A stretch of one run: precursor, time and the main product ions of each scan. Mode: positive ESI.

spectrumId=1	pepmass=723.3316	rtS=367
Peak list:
105.0328,3
125.1015,2
195.1138,3
362.1255,3
365.1378,6
378.7433,3
379.1505,5
380.1592,5
381.1097,100
382.1122,30
383.1094,17
398.6937,3
537.3354,3
721.4669,3

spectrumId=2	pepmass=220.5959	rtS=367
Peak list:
105.0332,43
106.0368,16
135.1212,6
160.9923,16
163.0747,44
164.0800,10
179.0030,12
191.0555,9
197.0147,20
200.0598,17
209.0643,100
210.0662,9
215.0207,17
218.0703,17

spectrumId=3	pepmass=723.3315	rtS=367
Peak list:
105.0348,1
109.0623,1
144.1175,1
219.1066,1
229.1365,2
242.0870,1
381.1098,100
382.1131,34
383.1065,14
384.1100,3
431.2253,1
434.8412,1
464.1368,1
719.4533,1

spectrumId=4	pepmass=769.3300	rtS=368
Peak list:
105.0336,25
163.0775,17
197.0155,12
215.0209,18
323.0776,9
362.1263,8
366.1508,7
427.1052,100
428.1121,38
429.1041,9
445.1153,39
446.1221,13
447.1269,11
767.3455,8

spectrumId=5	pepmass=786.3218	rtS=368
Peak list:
105.0331,15
160.9899,8
163.0768,10
179.0036,13
301.0420,10
321.0764,9
340.0671,10
444.0959,100
445.0952,26
447.2401,9
462.1064,89
463.1074,29
618.8356,8
783.4335,8

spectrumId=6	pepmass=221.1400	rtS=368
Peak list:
98.9536,8
105.0330,100
106.0365,12
116.9997,10
157.0526,8
160.9908,12
163.0750,30
179.0003,24
197.0103,14
201.0627,7
209.0672,9
215.0251,26
215.2539,8
219.0290,11

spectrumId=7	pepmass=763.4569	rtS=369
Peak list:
105.0348,7
160.9913,6
163.0755,10
179.0009,9
264.0146,8
321.1470,12
365.1350,15
421.2333,100
422.2371,22
427.1150,6
435.0853,9
437.0862,10
438.0893,6
760.2308,7

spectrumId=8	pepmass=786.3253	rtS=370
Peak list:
105.0338,16
163.0750,15
179.0018,9
215.0207,8
340.0703,8
399.1121,8
444.0970,84
445.0969,16
447.2747,6
448.0860,5
462.1078,100
463.1152,19
464.1116,17
485.1270,6

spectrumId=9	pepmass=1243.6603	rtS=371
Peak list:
141.0718,36
247.1417,37
283.1617,33
883.4284,33
884.4153,45
943.4296,54
1003.4594,49
1063.4657,100
1064.4794,58
1123.4900,58
1124.4965,70
1125.4880,46
1183.5159,53
1184.5276,37

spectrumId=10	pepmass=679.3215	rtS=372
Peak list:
105.0336,2
287.7199,1
319.1925,3
329.1679,1
337.1047,45
337.2069,3
338.1073,11
339.1076,2
351.1739,2
365.1368,100
365.2021,2
366.1395,28
367.1432,5
550.2947,1

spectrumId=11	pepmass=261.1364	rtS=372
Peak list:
105.0329,100
105.0716,79
109.0625,76
147.1157,97
162.0831,69
162.1362,72
175.0702,69
198.1389,69
201.1560,79
203.2367,79
204.0141,69
251.0595,79
257.0838,76
259.1185,97

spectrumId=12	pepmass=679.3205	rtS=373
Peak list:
223.1306,1
336.2175,2
337.1048,36
337.2032,3
338.1073,7
339.1107,2
351.1664,1
365.1368,100
366.1387,18
367.1438,3
385.2486,2
443.2485,2
453.3286,2
530.9263,2

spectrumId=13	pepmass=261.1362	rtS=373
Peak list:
115.0559,58
119.0784,55
121.1014,60
128.1149,50
157.1076,58
161.1302,52
162.1330,40
178.9612,48
179.1793,62
223.0860,50
241.1201,55
245.2267,100
251.1540,50
259.1120,68

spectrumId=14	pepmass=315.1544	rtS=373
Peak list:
105.0334,45
109.0977,8
111.1256,5
113.9645,5
118.0782,5
149.0231,18
149.0595,100
150.0624,22
151.0630,8
151.1592,5
197.1532,5
245.2263,8
263.2463,7
273.1515,6

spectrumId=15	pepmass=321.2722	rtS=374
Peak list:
105.0370,50
105.0675,43
151.1140,61
158.9119,52
161.1327,52
164.9252,48
207.0610,43
225.1845,52
245.2210,59
246.2347,48
263.2390,98
303.2226,76
304.2357,100
319.1904,78

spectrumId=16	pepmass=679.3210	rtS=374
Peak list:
337.1053,31
338.1079,7
339.1060,2
365.1360,100
366.1400,21
367.1410,5
676.2839,1

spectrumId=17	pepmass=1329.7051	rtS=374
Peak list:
261.1696,51
647.3541,81
849.4064,54
909.4377,65
969.4530,51
1089.4998,65
1149.5115,59
1150.5127,85
1209.5385,65
1210.5287,49
1211.5254,62
1269.5446,100
1270.5432,54
1270.5679,54

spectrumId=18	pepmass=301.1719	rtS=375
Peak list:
109.0992,59
113.0642,68
113.9645,57
153.1308,59
169.0539,54
203.1374,62
217.0780,54
222.1189,68
241.0867,65
243.0410,73
245.0785,100
263.2278,59
285.1726,57
299.1913,76

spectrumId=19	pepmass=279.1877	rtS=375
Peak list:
109.1022,3
121.0281,11
121.1002,2
122.0297,2
146.9864,2
147.1142,4
149.0233,100
150.0269,15
165.1295,3
167.0328,5
201.0431,3
205.0917,4
261.2188,3
263.2317,3

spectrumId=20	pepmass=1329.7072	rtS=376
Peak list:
167.0846,33
303.1753,35
527.3112,34
909.4156,35
1029.4789,42
1089.4860,47
1149.4990,91
1150.5125,41
1209.5311,91
1209.6357,34
1210.5266,40
1269.5585,100
1270.5431,85
1271.5579,37

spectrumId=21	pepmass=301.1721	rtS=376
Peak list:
113.0600,52
115.0132,52
121.1024,52
153.9438,66
160.9914,55
179.1048,55
212.0370,57
245.0765,100
246.0787,55
259.1088,59
267.1779,59
275.1520,89
289.0569,55
299.3415,57

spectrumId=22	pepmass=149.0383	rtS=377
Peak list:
90.8878,22
105.0339,100
121.0310,50
132.0031,26
137.0533,22

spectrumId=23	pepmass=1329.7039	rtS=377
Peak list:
127.0706,49
221.1300,34
407.2812,34
467.2909,60
969.4412,47
1029.4810,45
1089.4762,82
1149.4935,66
1150.4930,39
1207.5199,34
1209.5310,52
1210.5303,93
1269.5474,100
1270.5590,68

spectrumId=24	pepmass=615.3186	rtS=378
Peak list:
197.0098,3
227.2012,34
228.2014,6
265.1603,4
301.1387,3
313.2906,2
337.1051,100
338.1062,25
339.1099,7
411.2810,3
442.2568,3
479.7636,2
597.4157,7
598.4130,4

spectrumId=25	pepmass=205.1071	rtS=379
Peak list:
114.9726,7
128.9488,9
143.9315,7
149.0237,100
150.0284,9
151.1125,9
159.9661,9
161.0972,9
164.9404,8
164.9838,10
180.9577,9
189.1121,11
191.1434,8
194.9777,9

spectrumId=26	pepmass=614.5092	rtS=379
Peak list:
133.0882,4
227.1995,29
228.2011,11
301.1325,3
335.1985,4
337.1041,100
337.1972,4
338.1081,22
339.1082,4
413.2749,3
595.3950,5
596.4086,3
597.4238,9
598.4241,4

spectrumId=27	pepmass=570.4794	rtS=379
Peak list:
133.0862,10
145.0140,6
149.0264,6
185.1332,6
227.1265,6
227.1994,100
228.2036,20
289.1850,7
472.3238,6
553.3900,36
554.3979,15
562.3644,6
567.2217,13
568.4333,9

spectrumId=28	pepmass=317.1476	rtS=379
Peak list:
105.0332,34
106.0336,6
119.0045,5
149.0580,100
150.0631,11
151.0686,7
172.0473,8
222.9907,5
227.0527,5
260.0952,7
261.0387,6
269.1963,6
279.2340,6
285.0548,5

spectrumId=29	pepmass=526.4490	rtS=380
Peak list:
105.0327,6
135.1211,7
144.0674,6
161.0946,6
177.1118,9
227.1485,10
227.2006,100
228.2029,24
292.1441,7
425.2554,6
491.3682,11
509.3673,35
510.3651,7
524.4213,9

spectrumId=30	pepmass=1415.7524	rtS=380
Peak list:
121.1001,33
299.1760,35
493.3195,33
674.3876,40
1115.5024,36
1116.5319,39
1235.5406,76
1295.5841,53
1296.5453,46
1297.5679,39
1355.5847,95
1356.5972,100
1357.5901,62
1411.6678,36

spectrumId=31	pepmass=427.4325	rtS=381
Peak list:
114.1385,6
134.9757,6
153.0865,7
181.1594,6
191.7956,8
213.1559,6
227.1607,6
253.1808,8
324.3257,100
325.3279,30
326.3340,11
407.0101,7
408.3414,7
410.2574,9

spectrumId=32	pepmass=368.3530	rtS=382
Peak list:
105.0369,8
106.0854,17
109.1040,6
111.0795,6
128.1172,6
150.0027,7
213.1096,6
237.0529,6
275.2027,8
307.2600,9
324.3305,6
349.2279,6
365.1379,11
366.1425,100

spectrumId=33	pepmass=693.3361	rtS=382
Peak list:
96.0911,8
133.0871,14
181.1006,10
332.2229,9
337.1057,47
337.1988,9
338.1051,9
353.1960,8
379.1535,100
380.1556,25
380.2622,8
381.1149,10
397.2029,10
691.4620,11

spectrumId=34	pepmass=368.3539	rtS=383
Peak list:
105.0318,4
106.0860,100
107.0902,11
123.0862,4
149.0958,5
175.0964,5
227.1288,6
263.2342,5
307.2650,18
308.2725,5
350.3025,12
351.3079,6
361.2260,5
366.1395,89

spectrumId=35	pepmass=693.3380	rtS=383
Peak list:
144.0747,6
298.7501,6
333.1584,7
337.1063,48
338.1110,14
353.2016,6
365.1370,9
379.1515,100
380.1531,15
381.1072,9
615.2408,7
682.4788,6
684.4504,7
691.3448,7

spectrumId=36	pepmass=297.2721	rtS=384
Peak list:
97.0994,4
109.1022,4
137.0952,6
141.1253,9
169.1580,16
183.1378,100
184.1407,12
219.1039,4
233.2294,8
251.2358,43
252.2404,12
257.2513,5
279.2305,7
280.2363,5

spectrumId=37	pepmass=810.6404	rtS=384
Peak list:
92.0591,63
95.0493,58
107.0803,58
121.0609,100
129.0641,63
147.0804,61
162.1539,66
175.0975,63
213.1124,71
235.1090,61
414.1730,68
765.9369,84
793.5283,97
807.2747,74

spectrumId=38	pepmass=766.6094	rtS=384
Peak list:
118.0760,39
121.0626,40
127.1132,28
133.0905,35
167.0871,29
247.2055,60
277.0789,28
313.1954,31
366.1244,35
661.4568,29
685.3766,46
749.4974,100
750.5162,34
762.9902,31

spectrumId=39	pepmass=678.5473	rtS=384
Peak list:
133.0918,3
255.1777,3
337.1046,61
338.1089,10
339.1120,3
365.1360,100
366.1396,31
379.1522,3
407.1584,3
420.2032,3
452.2003,3
597.3399,4
661.4539,6
662.4494,5

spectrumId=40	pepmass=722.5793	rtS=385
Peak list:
104.0611,9
177.1097,18
247.2050,11
291.2332,10
291.9337,10
365.1360,44
366.1370,30
379.1520,100
380.1527,32
381.1063,13
612.8758,9
641.3483,9
705.4783,22
720.4316,10

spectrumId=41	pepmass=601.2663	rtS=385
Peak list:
105.0355,11
133.0855,8
150.0611,9
163.0754,10
164.0785,11
221.1372,12
233.0809,18
261.1075,36
265.1602,12
301.2225,10
365.1367,100
366.1367,14
593.9129,8
599.3990,9

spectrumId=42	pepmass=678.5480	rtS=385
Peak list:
121.0656,4
133.0858,7
163.1106,4
177.1094,4
247.2041,4
291.2331,4
337.1065,51
338.1053,19
339.1081,5
365.1367,100
366.1400,24
367.1479,5
661.4559,16
662.4607,8

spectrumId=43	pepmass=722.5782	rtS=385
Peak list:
121.0622,20
149.0982,13
184.0726,13
224.0699,11
247.2048,16
365.1352,56
366.1357,31
379.1501,100
380.1541,25
380.2075,18
382.1600,11
533.5955,11
705.4800,40
706.4728,16

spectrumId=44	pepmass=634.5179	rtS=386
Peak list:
95.0861,17
133.0844,19
135.0808,19
209.1157,20
211.1173,18
243.1494,19
337.1032,72
338.1046,37
355.8575,23
359.7160,18
375.2499,19
454.3437,23
617.4283,100
618.4301,52

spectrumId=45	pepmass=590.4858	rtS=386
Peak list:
133.0839,24
143.0908,15
169.0900,16
246.1347,16
297.1679,17
323.7327,15
335.2574,18
377.2063,16
379.1534,23
447.2485,20
494.2949,15
573.3958,100
574.4003,26
575.3987,19

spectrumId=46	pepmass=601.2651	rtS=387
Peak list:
123.0773,10
129.0708,11
144.0819,11
199.1167,14
221.1362,13
252.1631,11
258.9423,11
261.1078,28
267.1778,11
365.1371,100
366.1409,14
518.7377,11
567.3925,13
593.9175,17

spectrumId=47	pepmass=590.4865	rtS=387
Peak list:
133.0898,17
177.1103,16
218.0985,12
221.1391,14
247.2052,18
265.1621,11
291.2312,15
447.2624,18
448.2592,33
474.4437,12
573.3989,100
574.4031,41
575.4034,14
587.3759,15

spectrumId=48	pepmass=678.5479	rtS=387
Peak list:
193.1250,3
241.1477,3
247.2027,4
248.2071,4
314.0299,3
337.1047,55
338.1077,10
365.1364,100
366.1379,22
367.1409,5
368.1359,3
426.3963,3
441.2079,3
661.4500,10

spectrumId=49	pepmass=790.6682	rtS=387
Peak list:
221.1288,54
223.0918,42
261.1201,44
322.0322,39
387.1942,42
542.2461,42
552.7830,49
581.7512,44
625.8493,44
673.9355,40
773.5633,61
774.5728,56
787.4431,40
788.5692,100

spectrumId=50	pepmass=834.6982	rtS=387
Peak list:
117.0951,55
131.0935,57
133.0894,52
329.2326,55
402.2549,52
435.2842,61
473.2708,57
473.7467,52
509.1195,57
511.2481,52
521.2675,64
543.2512,52
658.8109,57
832.6061,100

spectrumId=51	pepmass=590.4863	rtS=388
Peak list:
121.0658,10
133.0838,29
177.1116,24
221.1392,13
243.1545,11
255.1534,8
291.2319,20
323.1891,8
435.2437,9
447.2564,17
555.3895,9
573.4014,100
574.4026,24
588.3674,14

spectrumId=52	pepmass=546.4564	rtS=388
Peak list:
119.0859,9
133.0860,16
177.1154,15
221.1381,9
233.0809,9
247.2027,20
265.1698,10
309.1942,9
335.2565,11
337.1032,17
338.1100,12
403.2311,27
529.3721,100
530.3721,29

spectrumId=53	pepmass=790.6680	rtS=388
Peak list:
133.0905,27
159.1187,27
177.1116,27
206.0978,26
209.0568,29
337.1053,39
365.1549,27
573.2751,25
612.8068,30
617.3085,31
680.7654,26
771.5513,31
773.5634,56
788.5668,100

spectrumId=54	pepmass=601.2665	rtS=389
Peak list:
163.0745,29
221.1386,20
233.0841,21
240.1174,24
261.1092,32
265.1681,24
301.2671,26
315.2900,29
365.1365,100
366.1407,31
593.9197,29
594.4210,32
596.3883,26
599.4133,21

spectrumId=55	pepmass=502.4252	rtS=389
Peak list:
133.0860,20
165.0888,21
177.1126,16
221.1374,8
253.1400,12
261.1073,9
271.1552,8
291.2316,19
335.2552,10
359.2055,85
360.2117,11
485.3459,100
486.3488,44
487.3556,10

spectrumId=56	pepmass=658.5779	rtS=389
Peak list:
124.0806,20
133.0849,53
274.1740,20
306.1455,19
336.4175,21
343.1608,20
365.1337,61
521.2263,20
623.4239,20
639.4715,18
641.4889,99
642.4825,20
655.3898,22
656.4901,100

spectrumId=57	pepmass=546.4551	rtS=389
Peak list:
133.0846,34
155.0992,15
165.0936,11
166.1093,14
177.1163,17
200.1249,12
221.1405,18
227.1246,15
290.2171,12
337.1041,15
403.2343,23
430.8413,14
529.3759,100
530.3760,21

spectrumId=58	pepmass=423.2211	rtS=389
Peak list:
119.0804,20
130.0755,24
133.0813,20
134.0832,20
137.0927,23
177.1093,24
205.1911,24
309.0851,29
311.7999,25
318.2115,23
339.1764,30
366.1280,21
420.2802,100
421.2722,36

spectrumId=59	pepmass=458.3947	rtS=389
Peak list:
121.0641,18
127.1467,14
133.0856,28
165.0929,9
177.1100,11
221.1427,7
282.0851,8
291.2307,18
315.1802,100
316.1810,17
415.2617,9
428.2682,8
441.3209,75
442.3226,34

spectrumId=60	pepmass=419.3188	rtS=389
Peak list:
105.0341,50
106.0397,8
127.1422,7
137.0950,8
147.1213,7
162.8938,9
163.0750,100
164.0786,14
171.1358,10
203.1174,8
239.1549,15
249.1926,8
325.2079,8
395.2079,8

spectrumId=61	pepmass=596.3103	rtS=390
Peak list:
105.0331,30
106.0385,4
149.0592,49
150.0625,5
163.0751,100
164.0784,9
193.0846,20
221.1176,12
315.2943,4
341.1023,24
342.1065,4
343.1082,4
369.1338,4
399.1426,5

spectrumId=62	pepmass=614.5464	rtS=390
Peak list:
133.0860,18
177.1123,36
221.1348,21
271.2588,21
316.3006,15
337.1052,17
415.2560,26
416.2517,15
509.4047,14
524.8170,17
595.4403,36
597.4584,100
598.4676,26
612.4696,35

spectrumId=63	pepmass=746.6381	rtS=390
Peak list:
111.1171,67
133.0832,93
177.1128,47
258.1142,43
299.1418,39
309.1936,56
365.1340,51
417.1195,37
431.1098,36
626.7794,36
661.9936,37
729.5411,100
730.5317,47
744.5498,84

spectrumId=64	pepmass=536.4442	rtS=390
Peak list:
102.0649,23
133.0863,34
177.1138,40
221.1353,24
265.1625,26
436.7769,34
527.8765,100
528.3766,76
528.8823,31
529.3830,20
530.3555,44
534.3341,53
534.7256,28
534.8378,41

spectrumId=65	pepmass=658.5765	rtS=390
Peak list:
133.0842,53
181.1004,19
221.1391,30
265.1623,22
267.1679,19
313.1566,19
315.2919,22
353.1920,24
459.2823,24
639.4738,56
641.4783,100
642.4852,59
643.4899,33
656.4991,50

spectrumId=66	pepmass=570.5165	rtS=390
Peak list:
105.0715,19
133.0884,25
177.1135,58
221.1410,24
239.1511,20
269.2440,19
283.1714,23
315.2897,24
538.3336,28
551.4115,42
553.4324,100
554.4393,45
568.4417,87
568.8565,29

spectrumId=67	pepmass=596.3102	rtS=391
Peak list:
105.0339,62
149.0592,94
150.0630,19
163.0750,100
164.0800,17
193.0849,55
221.1180,46
221.1404,19
265.1634,11
341.1025,63
342.1100,14
369.1342,19
370.1275,16
399.1461,18

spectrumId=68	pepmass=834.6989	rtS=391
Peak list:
121.1045,32
133.0855,42
268.1600,29
366.1396,29
400.3828,31
508.2449,32
532.3515,32
583.3489,32
624.1094,32
629.2408,31
719.5389,45
744.6655,33
817.5928,59
818.5997,100

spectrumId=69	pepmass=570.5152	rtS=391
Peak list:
133.0868,32
177.1114,48
221.1436,43
222.1390,18
265.1671,36
315.2895,39
337.1000,21
371.2291,49
397.2462,24
551.4079,33
552.4250,32
553.4295,100
554.4360,59
568.4398,53

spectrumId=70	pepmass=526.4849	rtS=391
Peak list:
133.0869,33
177.1147,15
183.2097,16
195.1277,13
245.1387,20
265.1651,17
283.1729,15
327.2001,56
507.3903,20
508.3777,12
509.4060,100
510.4102,40
511.3997,12
524.4193,29

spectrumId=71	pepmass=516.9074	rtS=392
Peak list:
133.0854,26
146.0958,15
199.1245,14
414.7605,18
428.2604,34
505.8637,63
506.3653,35
506.8636,19
508.3442,51
508.8389,26
509.3536,16
514.3765,100
514.8796,68
515.3783,49

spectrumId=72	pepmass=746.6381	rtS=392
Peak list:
133.0846,26
177.1089,19
221.1358,18
239.1540,19
263.1564,15
309.1922,19
315.2892,21
337.1163,17
483.3766,18
484.3704,18
547.3255,19
729.5331,100
730.5370,64
744.5400,29

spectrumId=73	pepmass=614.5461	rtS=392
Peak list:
105.0694,15
131.0691,11
133.0875,15
177.1083,16
208.1263,10
221.1348,28
271.2602,15
315.2849,19
415.2520,21
595.4390,11
597.4594,100
598.4556,31
599.4592,19
612.4619,42

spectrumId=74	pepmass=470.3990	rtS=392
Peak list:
89.0603,10
102.0683,11
133.0839,31
177.1112,10
221.1346,12
370.7357,28
461.8349,100
462.3392,46
462.8389,16
464.3126,31
464.8127,30
468.2961,19
468.3891,12
468.7996,11

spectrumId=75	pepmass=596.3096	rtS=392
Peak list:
105.0330,59
106.0340,8
149.0591,80
150.0632,15
163.0751,100
164.0777,27
177.1080,11
193.0855,32
221.1175,38
222.1176,11
341.1013,43
342.1093,10
369.1319,15
399.1456,16

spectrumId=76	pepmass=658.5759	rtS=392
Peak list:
89.0603,18
102.0668,17
133.0896,26
177.1124,52
183.1125,17
221.1399,35
266.1677,20
315.2893,22
365.1262,47
401.2701,18
640.4580,19
641.4824,100
642.4888,46
656.4928,83

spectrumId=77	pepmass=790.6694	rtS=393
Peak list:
105.0734,22
109.1141,25
133.0885,35
221.1359,38
227.1274,28
355.2820,23
593.3210,25
614.2786,23
628.5122,23
674.2081,24
771.5502,33
773.5511,100
774.5729,32
788.5726,37

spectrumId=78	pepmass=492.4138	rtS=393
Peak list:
133.0848,18
367.2547,11
384.2318,15
392.7481,14
395.2259,12
462.3436,11
475.3727,10
483.8524,100
484.3494,64
484.8537,20
485.3543,10
486.3269,29
486.8269,21
487.3326,17

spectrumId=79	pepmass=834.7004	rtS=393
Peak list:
133.0848,69
177.1090,39
228.9770,25
245.1405,24
283.1711,35
315.2850,49
397.2456,28
529.3416,29
635.3696,29
773.3932,32
817.5889,100
818.5877,58
819.5937,41
832.5792,31

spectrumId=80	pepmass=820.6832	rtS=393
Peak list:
117.0912,61
133.0854,66
177.1122,56
213.2254,33
221.1315,41
257.2492,35
265.1709,47
301.2734,34
337.0996,36
803.5731,76
804.5758,100
805.5772,39
817.5818,75
818.5917,57

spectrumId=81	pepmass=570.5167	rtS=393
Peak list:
133.0857,25
177.1117,14
221.1397,11
271.2614,12
315.2850,14
357.2274,8
371.2300,29
372.2283,17
472.2916,15
551.4217,9
553.4318,100
554.4324,33
555.4440,12
568.4366,26

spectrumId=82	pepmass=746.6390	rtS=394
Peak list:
97.0816,32
177.1102,47
193.1248,30
263.1404,32
265.1859,32
267.0313,33
357.1936,32
415.2617,32
535.1806,30
587.2687,33
597.4496,38
729.5359,100
730.5458,51
744.5533,59

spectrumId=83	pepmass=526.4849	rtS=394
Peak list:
111.1149,7
133.0847,35
134.0831,6
177.1113,22
221.1365,15
315.2948,13
327.2021,47
328.2024,7
495.3249,6
507.3851,12
508.3940,7
509.4029,100
510.4058,23
524.4135,11

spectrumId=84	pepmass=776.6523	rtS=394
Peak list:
117.0907,31
133.0846,74
177.1110,79
221.1404,31
257.2484,29
265.1654,33
301.2717,42
309.1924,81
591.3576,27
759.5454,94
760.5380,63
761.5654,26
773.5685,100
774.5641,96

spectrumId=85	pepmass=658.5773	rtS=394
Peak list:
133.0860,33
177.1119,32
221.1370,11
265.1613,18
271.2657,18
415.2498,11
441.2651,13
459.2828,16
460.2839,13
641.4822,100
642.4863,56
643.4902,20
644.5591,12
656.4957,16

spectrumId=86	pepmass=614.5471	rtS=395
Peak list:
133.0848,32
177.1110,17
222.1419,10
265.1654,22
309.1874,10
315.2870,13
415.2523,22
516.3132,10
582.8554,14
583.3792,9
595.4493,10
597.4597,100
598.4635,35
599.4611,24

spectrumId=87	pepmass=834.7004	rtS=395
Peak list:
131.0730,30
133.0875,42
134.0912,26
151.1126,27
265.1710,44
307.0543,27
315.2883,57
351.2108,33
392.3044,26
404.3510,27
427.1503,27
817.5867,100
818.5911,76
819.5767,26

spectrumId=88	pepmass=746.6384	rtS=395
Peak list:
125.1358,8
133.0858,32
177.1129,14
183.2086,9
221.1364,11
265.1635,22
271.2659,14
309.1888,8
315.2869,14
547.3342,12
597.4620,9
729.5366,100
730.5419,42
731.5468,14

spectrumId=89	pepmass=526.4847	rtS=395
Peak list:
133.0849,22
177.1131,27
221.1379,39
245.1344,12
309.1940,18
327.2019,49
428.2606,12
494.3035,14
494.8011,16
507.3942,14
508.3844,14
509.4044,100
510.4081,37
524.4176,12

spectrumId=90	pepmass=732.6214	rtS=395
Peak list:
133.0860,61
177.1133,37
221.1385,34
257.2446,16
265.1602,21
309.1843,17
315.2881,19
403.3376,17
547.3375,23
548.3334,16
715.5173,100
716.5197,73
729.5352,57
730.5422,42

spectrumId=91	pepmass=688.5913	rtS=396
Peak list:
133.0858,24
177.1139,15
183.2111,19
213.2217,14
221.1403,21
257.2506,15
265.1662,25
309.1906,25
345.2981,11
503.3015,21
671.4957,100
672.4996,35
685.5133,23
686.5083,21

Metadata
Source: Homo sapiens
MS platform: maXis
Material: skin swab
Title: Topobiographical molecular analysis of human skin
